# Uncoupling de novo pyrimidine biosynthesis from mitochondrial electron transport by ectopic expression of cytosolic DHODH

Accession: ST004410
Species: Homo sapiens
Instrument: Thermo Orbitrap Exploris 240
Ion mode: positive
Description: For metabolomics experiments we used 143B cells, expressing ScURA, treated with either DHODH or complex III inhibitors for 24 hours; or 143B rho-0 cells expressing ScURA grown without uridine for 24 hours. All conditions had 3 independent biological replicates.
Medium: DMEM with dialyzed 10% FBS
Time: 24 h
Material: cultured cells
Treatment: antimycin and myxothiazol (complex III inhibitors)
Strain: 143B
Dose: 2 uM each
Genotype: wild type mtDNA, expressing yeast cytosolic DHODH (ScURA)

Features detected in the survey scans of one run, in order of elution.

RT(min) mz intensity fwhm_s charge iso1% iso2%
3.98 174.014 5.3e5 25 - - -
4.00 129.102 1.1e5 15 - - -
4.05 112.051 8.8e4 20 - - -
4.06 212.102 7.5e4 8 - - -
4.06 536.126 7.5e4 29 - - -
4.08 189.087 6.0e5 9 - - -
4.08 454.081 6.7e4 25 - - -
4.09 130.050 1.0e6 5 - - -
4.11 190.107 8.8e5 10 - - -
4.11 132.098 7.2e5 3 1 9 -
4.11 303.056 4.1e5 29 - - -
4.11 263.061 1.1e5 29 - - -
4.11 205.126 9.2e4 20 - - -
4.11 221.102 7.8e4 11 - - -
4.12 130.159 5.4e5 7 - - -
4.12 325.038 2.7e5 33 1 16 -
4.12 184.060 2.2e5 21 - - -
4.12 240.144 1.3e5 14 - - -
4.12 132.122 9.9e4 7 - - -
4.14 514.312 1.1e5 46 - - -
4.15 130.050 8.8e5 6 1 8 -
4.15 350.192 1.8e5 18 - - -
4.15 132.092 1.3e5 4 - - -
4.15 200.237 1.2e5 41 - - -
4.15 310.140 1.1e5 26 - - -
4.15 307.185 6.8e4 63 - - -
4.17 189.087 7.9e5 8 - - -
4.17 257.053 2.6e5 32 1 12 -
4.17 184.060 2.1e5 5 1 17 -
4.17 173.128 1.9e5 40 - - -
4.17 131.082 6.8e4 46 - - -
4.18 202.071 1.2e5 30 - - -
4.18 191.103 1.2e5 17 - - -
4.18 331.002 7.1e4 26 - - -
4.20 130.159 8.2e5 5 - - -
4.20 194.118 2.3e5 16 - - -
4.20 140.986 6.9e4 33 - - -
4.22 130.050 8.2e5 3 1 9 -
4.22 204.123 6.7e5 25 - - -
4.22 201.087 9.3e4 30 - - -
4.22 444.271 8.0e4 19 - - -
4.23 370.234 8.5e5 48 - - -
4.23 86.095 1.4e5 7 - - -
4.23 452.168 1.1e5 25 - - -
4.23 240.144 1.0e5 7 - - -
4.23 84.044 9.8e4 51 - - -
4.23 327.166 7.5e4 17 - - -
4.23 450.211 6.4e4 34 - - -
4.25 132.093 1.0e5 20 - - -
4.26 130.050 7.5e5 8 - - -
4.26 132.122 1.4e5 4 - - -
4.26 212.101 9.9e4 25 - - -
4.26 254.007 9.1e4 18 - - -
4.28 150.058 7.2e5 6 - - -
4.29 130.159 9.8e5 12 1 12 -
4.29 162.076 4.5e5 17 1 9 -
4.29 87.094 7.8e4 19 - - -
4.31 240.144 1.3e5 7 - - -
4.32 151.096 3.7e5 95 - - -
4.34 195.123 6.2e5 15 - - -
4.36 85.076 5.1e5 4 - - -
4.36 98.071 2.6e5 5 - - -
4.36 103.087 2.1e5 4 - - -
4.37 190.107 8.4e5 14 - - -
4.37 267.109 5.9e4 6 - - -
4.39 220.118 4.0e5 5 - - -
4.39 319.116 2.1e5 4 - - -
4.39 270.075 2.0e5 4 - - -
4.39 272.070 6.5e4 24 - - -
4.39 321.112 6.1e4 22 - - -
4.42 189.087 9.2e5 13 - - -
4.42 127.073 4.2e5 14 - - -
4.42 192.024 1.2e5 28 - - -
4.48 172.060 1.7e5 33 - - -
4.50 87.093 7.1e4 4 - - -
4.50 179.064 6.0e4 165 - - -
4.51 209.092 8.0e5 20 1 10 -
4.51 118.086 3.4e5 23 - - -
4.51 192.065 2.2e5 21 - - -
4.51 231.074 1.6e5 15 - - -
4.51 425.301 1.0e5 34 1 46 -
4.53 189.087 9.9e5 6 1 8 -
4.53 280.139 9.3e4 25 - - -
4.53 522.379 8.1e4 46 - - -
4.53 170.970 6.6e4 7 - - -
4.54 211.069 3.8e5 37 - - -
4.54 341.098 8.0e4 18 - - -
4.56 240.144 1.2e5 24 - - -
4.56 343.190 1.1e5 24 - - -
4.56 117.139 1.0e5 13 - - -
4.57 87.100 9.8e5 4 - - -
4.57 69.070 3.4e5 20 1 9 -
4.57 176.066 3.0e5 18 - - -
4.57 320.182 9.3e4 23 - - -
4.57 80.050 8.2e4 14 - - -
4.57 154.084 6.7e4 10 - - -
4.57 387.154 6.6e4 16 - - -
4.59 185.048 1.0e5 22 - - -
4.59 210.079 7.0e4 37 - - -
4.60 189.087 8.3e5 8 - - -
4.60 132.107 2.1e5 16 - - -
4.60 212.090 1.9e5 17 - - -
4.60 371.237 1.9e5 47 - - -
4.60 213.123 1.1e5 70 - - -
4.62 132.105 7.2e5 8 - - -
4.62 133.108 1.7e5 6 - - -
4.62 389.203 1.7e5 23 - - -
4.64 190.107 8.6e5 13 - - -
4.64 227.064 9.2e4 42 - - -
4.65 104.053 4.8e5 6 - - -
4.65 86.098 1.6e5 11 - - -
4.67 212.101 1.7e5 18 - - -
4.67 132.110 6.8e4 6 - - -
4.68 132.105 5.2e5 7 - - -
4.70 132.099 3.8e5 6 - - -
4.70 150.054 1.1e5 10 - - -
4.70 246.109 8.3e4 28 - - -
4.71 104.053 8.6e5 3 - - -
4.71 152.054 8.6e5 7 - - -
4.71 150.054 1.1e5 14 - - -
4.76 150.054 1.8e5 7 - - -
4.81 194.022 4.6e5 9 1 7 -
4.81 377.011 8.7e4 16 - - -
4.82 190.107 8.6e5 12 - - -
4.82 150.055 3.8e5 4 - - -
4.82 150.062 2.6e5 17 - - -
4.82 212.089 1.5e5 17 - - -
4.82 188.035 1.1e5 17 - - -
4.82 106.049 9.9e4 12 - - -
4.82 102.037 7.1e4 18 - - -
4.84 176.038 2.3e5 30 - - -
4.84 152.063 1.5e5 16 - - -
4.84 405.110 1.3e5 19 - - -
4.85 150.064 1.3e5 11 - - -
4.85 150.065 7.4e4 14 - - -
4.87 151.058 3.1e5 17 - - -
4.87 266.013 7.6e4 22 - - -
4.87 209.069 5.9e4 24 - - -
4.88 194.022 5.1e5 9 - - -
4.88 102.055 2.5e5 19 - - -
4.88 146.027 7.0e4 26 - - -
4.90 445.165 3.2e5 78 - - -
4.90 148.043 3.2e5 13 - - -
4.90 166.053 2.2e5 13 - - -
4.90 280.090 1.7e5 38 - - -
4.90 151.055 1.4e5 17 - - -
4.90 361.146 1.3e5 18 - - -
4.90 365.055 9.1e4 17 - - -
4.90 365.106 8.1e4 90 - - -
4.90 105.056 8.0e4 16 - - -
4.90 355.029 6.3e4 16 - - -
4.90 277.095 6.3e4 40 - - -
4.90 491.178 6.1e4 32 - - -
4.92 150.054 2.7e5 17 - - -
4.92 388.190 1.8e5 16 - - -
4.92 212.090 1.2e5 7 - - -
4.92 172.040 1.1e5 12 - - -
4.93 235.080 2.3e5 173 - - -
4.93 407.160 1.4e5 19 1 21 -
4.95 258.108 2.6e5 47 - - -
4.96 194.048 4.2e5 22 - - -
4.96 212.101 1.7e5 29 - - -
5.01 310.140 9.0e4 36 - - -
5.02 139.050 1.8e5 31 - - -
5.05 446.169 6.1e4 40 - - -
5.07 118.086 4.2e5 7 - - -
5.07 216.066 1.9e5 52 - - -
5.09 205.091 1.4e5 8 - - -
5.12 250.051 7.0e5 107 - - -
5.12 236.073 1.5e5 158 - - -
5.13 194.048 4.7e5 7 - - -
5.13 218.092 1.5e5 19 - - -
5.13 438.167 8.7e4 14 - - -
5.13 191.048 8.1e4 26 - - -
5.13 219.076 6.7e4 18 - - -
5.15 227.079 7.7e5 19 1 12 -
5.15 409.187 5.5e5 15 1 24 -
5.15 416.185 3.9e5 21 - - -
5.15 243.053 3.4e5 20 1 12 -
5.15 431.169 2.7e5 15 1 22 -
5.15 460.149 2.0e5 23 1 21 -
5.15 206.094 1.5e5 20 - - -
5.15 221.092 1.1e5 21 - - -
5.16 443.229 9.1e4 19 - - -
5.16 130.065 8.7e4 21 - - -
5.16 157.076 5.9e4 19 - - -
5.18 249.061 8.0e5 21 1 12 -
5.18 146.060 2.0e5 17 - - -
5.18 475.133 1.0e5 15 - - -
5.18 189.068 7.5e4 16 - - -
5.18 132.081 7.0e4 14 - - -
5.19 205.091 1.4e5 16 - - -
5.19 417.189 9.4e4 17 - - -
5.19 289.054 6.1e4 15 - - -
5.21 170.060 1.4e5 18 - - -
5.23 265.035 6.2e4 20 - - -
5.23 251.054 6.1e4 37 - - -
5.23 252.049 6.0e4 20 - - -
5.24 205.102 1.2e5 20 - - -
5.24 188.075 1.0e5 18 - - -
